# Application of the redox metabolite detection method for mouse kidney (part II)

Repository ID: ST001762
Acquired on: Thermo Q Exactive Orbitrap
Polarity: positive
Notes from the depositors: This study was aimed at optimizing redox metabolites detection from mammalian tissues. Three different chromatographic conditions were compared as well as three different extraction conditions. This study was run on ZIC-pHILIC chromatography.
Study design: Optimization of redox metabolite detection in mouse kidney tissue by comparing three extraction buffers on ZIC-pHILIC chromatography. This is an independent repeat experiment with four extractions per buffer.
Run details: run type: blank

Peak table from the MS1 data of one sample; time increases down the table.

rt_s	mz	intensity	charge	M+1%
8	262.165	3.1e4	-	-
14	195.088	3.3e4	-	-
14	105.954	3.2e4	-	-
14	315.253	2.7e4	-	-
16	164.970	3.2e4	-	-
19	199.123	2.9e4	-	-
20	260.149	3.1e4	-	-
20	280.162	2.9e4	-	-
20	180.982	2.8e4	-	-
22	382.316	3.3e4	-	-
23	629.554	3.3e4	-	-
23	574.494	3.0e4	-	-
25	846.753	2.8e4	-	-
26	344.227	3.1e4	-	-
28	145.122	3.3e4	-	-
28	400.305	3.1e4	-	-
29	306.181	3.3e4	-	-
29	229.235	3.2e4	-	-
31	795.725	3.3e4	-	-
31	142.086	3.3e4	-	-
32	366.917	3.0e4	-	-
34	221.153	3.4e4	-	-
34	326.378	3.0e4	-	-
35	489.358	3.1e4	-	-
35	203.143	3.0e4	-	-
37	356.222	3.0e4	-	-
37	821.742	2.9e4	-	-
37	577.413	2.9e4	-	-
40	284.149	2.9e4	-	-
41	162.929	2.8e4	-	-
43	315.253	2.6e4	-	-
44	363.211	2.5e4	-	-
46	306.907	2.6e4	-	-
49	306.181	3.4e4	-	-
49	459.416	2.5e4	-	-
50	417.376	3.3e4	-	-
50	142.086	3.2e4	-	-
50	117.066	2.9e4	-	-
50	782.721	2.6e4	-	-
53	242.284	3.3e4	-	-
56	229.086	3.2e4	-	-
56	402.094	3.0e4	-	-
58	234.134	2.8e4	-	-
58	229.235	2.5e4	-	-
58	332.005	2.5e4	-	-
59	447.396	3.3e4	-	-
59	137.060	3.0e4	-	-
61	797.741	2.9e4	-	-
61	426.884	2.4e4	-	-
64	289.248	2.8e4	-	-
65	330.336	2.5e4	-	-
67	199.123	3.2e4	-	-
67	116.071	3.0e4	-	-
68	107.070	2.8e4	-	-
70	892.830	3.3e4	-	-
70	288.253	3.2e4	-	-
70	218.139	2.8e4	-	-
71	183.101	3.4e4	-	-
71	195.088	2.8e4	-	-
71	926.813	2.8e4	-	-
73	222.112	3.1e4	-	-
73	384.310	3.1e4	-	-
73	476.198	2.9e4	-	-
73	149.060	2.7e4	-	-
73	580.322	2.6e4	-	-
74	274.257	2.9e4	-	-
76	154.086	3.3e4	-	-
76	400.306	3.2e4	-	-
76	685.202	2.6e4	-	-
76	539.163	2.5e4	-	-
77	403.305	3.1e4	-	-
79	236.164	3.4e4	-	-
79	405.300	3.2e4	-	-
79	316.284	3.1e4	-	-
79	215.164	2.9e4	-	-
79	294.263	2.8e4	-	-
79	200.201	2.6e4	-	-
80	221.153	3.2e4	-	-
80	766.690	3.2e4	-	-
80	422.338	2.9e4	-	-
83	116.071	3.3e4	-	-
83	183.102	2.3e4	-	-
86	91.054	2.9e4	-	-
88	145.122	3.3e4	-	-
89	197.033	3.4e4	-	-
89	200.128	2.9e4	-	-
89	129.102	2.6e4	-	-
91	825.771	3.3e4	-	-
91	890.815	2.6e4	-	-
92	234.149	3.3e4	-	-
92	191.111	3.2e4	-	-
92	797.740	2.7e4	-	-
94	388.342	3.3e4	-	-
94	290.268	3.1e4	-	-
94	811.756	2.9e4	-	-
94	809.741	2.5e4	-	-
94	934.873	2.4e4	-	-
95	901.803	3.4e4	-	-
95	518.900	3.2e4	-	-
95	115.112	3.2e4	-	-
95	203.143	3.2e4	-	-
95	342.300	3.1e4	-	-
95	285.181	2.7e4	-	-
95	821.741	2.3e4	-	-
97	274.257	2.7e4	-	-
98	366.917	3.0e4	-	-
98	792.706	2.6e4	-	-
100	284.149	3.2e4	-	-
100	202.921	2.8e4	-	-
103	476.198	3.2e4	-	-
103	163.112	2.9e4	-	-
103	83.060	2.6e4	-	-
106	173.137	3.0e4	-	-
106	142.086	2.9e4	-	-
106	866.813	2.4e4	-	-
107	526.843	3.2e4	-	-
107	149.060	2.8e4	-	-
107	294.263	2.8e4	-	-
107	426.884	2.7e4	-	-
107	121.065	2.6e4	-	-
109	846.753	3.4e4	-	-
109	221.074	3.1e4	-	-
110	177.055	3.4e4	-	-
112	156.102	3.3e4	-	-
112	243.936	2.8e4	-	-
112	766.691	2.8e4	-	-
112	225.148	2.6e4	-	-
113	254.211	3.2e4	-	-
113	167.055	2.9e4	-	-
113	177.045	2.3e4	-	-
115	289.273	2.6e4	-	-
116	242.175	2.8e4	-	-
118	223.096	2.8e4	-	-
119	147.080	3.2e4	-	-
119	314.146	2.5e4	-	-
121	332.185	2.8e4	-	-
122	247.226	3.2e4	-	-
122	162.929	3.0e4	-	-
124	305.268	3.3e4	-	-
124	142.086	2.6e4	-	-
125	300.217	3.3e4	-	-
125	301.285	2.9e4	-	-
125	137.060	2.5e4	-	-
125	616.478	2.3e4	-	-
127	149.060	3.2e4	-	-
127	337.143	3.2e4	-	-
127	239.128	3.1e4	-	-
127	181.122	3.1e4	-	-
127	426.884	2.9e4	-	-
128	901.803	2.7e4	-	-
130	400.254	3.1e4	-	-
130	404.254	3.1e4	-	-
130	332.005	3.0e4	-	-
130	123.964	2.7e4	-	-
131	422.338	3.2e4	-	-
131	316.284	3.2e4	-	-
131	246.170	2.7e4	-	-
131	213.185	2.6e4	-	-
131	286.201	2.3e4	-	-
133	221.074	2.5e4	-	-
133	191.111	2.5e4	-	-
136	294.263	3.0e4	-	-
137	212.212	3.2e4	-	-
140	125.107	3.3e4	-	-
140	220.182	3.3e4	-	-
140	257.222	3.2e4	-	-
140	122.060	2.8e4	-	-
140	314.146	2.8e4	-	-
140	235.180	2.7e4	-	-
142	87.092	3.2e4	-	-
142	327.253	3.0e4	-	-
142	200.128	3.0e4	-	-
142	274.257	3.0e4	-	-
142	128.071	2.9e4	-	-
143	489.359	3.4e4	-	-
143	154.123	2.9e4	-	-
143	283.165	2.8e4	-	-
143	191.128	2.7e4	-	-
143	75.103	2.4e4	-	-
143	208.133	2.4e4	-	-
145	577.414	3.3e4	-	-
145	262.165	3.0e4	-	-
145	243.206	3.0e4	-	-
145	473.320	3.0e4	-	-
145	390.321	2.9e4	-	-
146	163.112	3.4e4	-	-
146	588.446	3.2e4	-	-
146	184.133	3.2e4	-	-
146	234.134	3.2e4	-	-
146	202.144	3.1e4	-	-
146	471.105	2.9e4	-	-
146	426.884	2.9e4	-	-
146	360.977	2.8e4	-	-
146	342.170	2.7e4	-	-
148	248.185	3.3e4	-	-
149	275.258	3.3e4	-	-
149	211.108	3.1e4	-	-
149	240.180	2.9e4	-	-
149	189.123	2.8e4	-	-
149	539.163	2.7e4	-	-
149	408.368	2.7e4	-	-
149	156.149	2.4e4	-	-
151	186.196	3.2e4	-	-
151	253.191	2.8e4	-	-
151	476.198	2.6e4	-	-
151	239.128	2.4e4	-	-
154	337.143	3.3e4	-	-
154	601.522	3.1e4	-	-
154	231.124	3.0e4	-	-
154	164.128	2.9e4	-	-
155	236.164	3.0e4	-	-
155	217.107	2.9e4	-	-
157	131.085	2.7e4	-	-
157	147.984	2.5e4	-	-
158	191.111	3.3e4	-	-
158	106.086	3.0e4	-	-
158	193.159	2.8e4	-	-
160	875.787	3.3e4	-	-
160	165.091	2.9e4	-	-
160	768.706	2.8e4	-	-
160	342.300	2.5e4	-	-
161	342.170	3.0e4	-	-
163	253.923	2.9e4	-	-
163	332.999	2.9e4	-	-
164	853.802	3.3e4	-	-
164	107.967	3.2e4	-	-
166	253.191	2.8e4	-	-
167	825.771	3.2e4	-	-
167	526.843	2.5e4	-	-
167	275.258	2.4e4	-	-
169	390.321	2.6e4	-	-
170	277.179	3.2e4	-	-
170	122.060	2.8e4	-	-
170	121.065	2.8e4	-	-
170	251.046	2.5e4	-	-
170	332.005	2.5e4	-	-
170	448.350	2.4e4	-	-
172	396.916	3.3e4	-	-
172	254.211	3.0e4	-	-
172	388.342	2.8e4	-	-
172	115.112	2.5e4	-	-
173	220.199	3.3e4	-	-
173	550.217	2.6e4	-	-
173	289.248	2.5e4	-	-
175	125.107	3.1e4	-	-
175	272.258	3.0e4	-	-
175	145.122	2.4e4	-	-
176	283.165	3.3e4	-	-
176	99.055	3.0e4	-	-
176	657.585	2.5e4	-	-
178	337.143	3.1e4	-	-
178	929.834	2.8e4	-	-
178	159.100	2.3e4	-	-
178	126.091	2.3e4	-	-
179	165.091	2.8e4	-	-
181	436.304	3.3e4	-	-
181	417.376	3.3e4	-	-
181	410.186	2.9e4	-	-
181	685.616	2.8e4	-	-
181	577.413	2.7e4	-	-
181	91.054	2.6e4	-	-
181	326.378	2.6e4	-	-
182	294.263	3.3e4	-	-
182	360.977	3.2e4	-	-
182	322.237	2.9e4	-	-
182	268.104	2.9e4	-	-
182	708.511	2.9e4	-	-
182	472.340	2.7e4	-	-
182	408.368	2.6e4	-	-
184	426.884	2.6e4	-	-
185	522.281	3.1e4	-	-
185	290.269	2.8e4	-	-
185	150.027	2.7e4	-	-
185	301.284	2.4e4	-	-
187	327.253	3.4e4	-	-
187	407.887	2.9e4	-	-
187	191.128	2.6e4	-	-
188	154.123	2.6e4	-	-
190	212.149	3.1e4	-	-
190	405.300	3.0e4	-	-
190	489.359	2.8e4	-	-
190	344.227	2.4e4	-	-
190	865.803	2.4e4	-	-
191	74.100	2.9e4	-	-
191	247.226	2.5e4	-	-
191	275.258	2.3e4	-	-
191	257.222	2.3e4	-	-
193	107.070	3.0e4	-	-
193	759.221	2.9e4	-	-
193	121.065	2.7e4	-	-
193	404.236	2.6e4	-	-
193	140.959	2.5e4	-	-
194	181.122	3.1e4	-	-
194	91.054	3.0e4	-	-
194	202.144	2.5e4	-	-
196	220.182	2.4e4	-	-
197	305.268	2.9e4	-	-
197	137.060	2.9e4	-	-
197	217.154	2.3e4	-	-
199	125.107	3.3e4	-	-
199	488.300	3.1e4	-	-
199	907.848	3.1e4	-	-
199	476.321	3.0e4	-	-
199	184.133	3.0e4	-	-
199	290.268	2.9e4	-	-
199	231.124	2.8e4	-	-
200	426.884	3.2e4	-	-
200	330.336	2.4e4	-	-
202	217.107	3.3e4	-	-
202	115.112	3.0e4	-	-
202	539.163	2.9e4	-	-
202	156.077	2.6e4	-	-
203	834.753	3.2e4	-	-
203	426.209	2.8e4	-	-
203	332.005	2.7e4	-	-
203	195.088	2.6e4	-	-
205	448.350	3.1e4	-	-
205	284.331	2.9e4	-	-
205	901.802	2.8e4	-	-
205	236.164	2.6e4	-	-
205	472.340	2.4e4	-	-
206	504.861	3.3e4	-	-
206	154.097	3.3e4	-	-
206	253.923	2.9e4	-	-
208	654.566	2.9e4	-	-
209	314.146	3.3e4	-	-
209	476.198	3.2e4	-	-
209	131.085	2.5e4	-	-
209	250.891	2.5e4	-	-
209	326.378	2.4e4	-	-
211	316.284	3.4e4	-	-
211	522.280	3.0e4	-	-
211	150.027	2.8e4	-	-
211	294.263	2.8e4	-	-
211	342.300	2.5e4	-	-
211	520.485	2.4e4	-	-
212	657.585	3.1e4	-	-
214	164.128	2.9e4	-	-
214	410.186	2.3e4	-	-
215	366.874	3.2e4	-	-
215	825.771	3.1e4	-	-
215	254.211	3.1e4	-	-
217	901.803	2.5e4	-	-
218	165.091	3.3e4	-	-
218	404.236	3.0e4	-	-
218	526.843	2.6e4	-	-
218	272.258	2.6e4	-	-
220	200.201	3.1e4	-	-
220	213.185	3.1e4	-	-
220	452.394	2.8e4	-	-
220	601.522	2.7e4	-	-
220	404.254	2.2e4	-	-
221	292.284	3.2e4	-	-
221	117.066	3.0e4	-	-
224	220.182	3.3e4	-	-
224	390.321	3.3e4	-	-
224	122.060	3.0e4	-	-
224	74.060	3.0e4	-	-
224	344.228	2.6e4	-	-
224	221.074	2.6e4	-	-
226	186.196	2.9e4	-	-
226	140.959	2.9e4	-	-
227	173.153	3.4e4	-	-
227	364.342	3.1e4	-	-
227	85.076	2.4e4	-	-
227	121.101	2.3e4	-	-
229	99.055	3.3e4	-	-
229	550.217	2.7e4	-	-
229	121.040	2.6e4	-	-
230	125.107	2.9e4	-	-
230	129.102	2.3e4	-	-
230	198.001	2.2e4	-	-
232	260.149	3.2e4	-	-
232	212.212	3.0e4	-	-
233	116.071	3.0e4	-	-
233	202.144	2.6e4	-	-
233	210.112	2.4e4	-	-
235	448.350	2.9e4	-	-
238	262.165	2.6e4	-	-
239	539.163	3.1e4	-	-
241	407.887	3.2e4	-	-
241	189.123	3.1e4	-	-
241	405.300	2.7e4	-	-
241	236.073	2.4e4	-	-
241	279.180	2.3e4	-	-
242	476.322	3.1e4	-	-
242	356.221	3.1e4	-	-
242	122.060	2.4e4	-	-
244	875.787	3.2e4	-	-
244	145.122	3.1e4	-	-
244	837.772	2.9e4	-	-
244	708.488	2.9e4	-	-
245	436.304	2.9e4	-	-
245	181.122	2.9e4	-	-
247	116.071	2.9e4	-	-
247	200.201	2.8e4	-	-
247	740.675	2.4e4	-	-
247	556.442	2.2e4	-	-
248	158.081	2.9e4	-	-
248	131.085	2.6e4	-	-
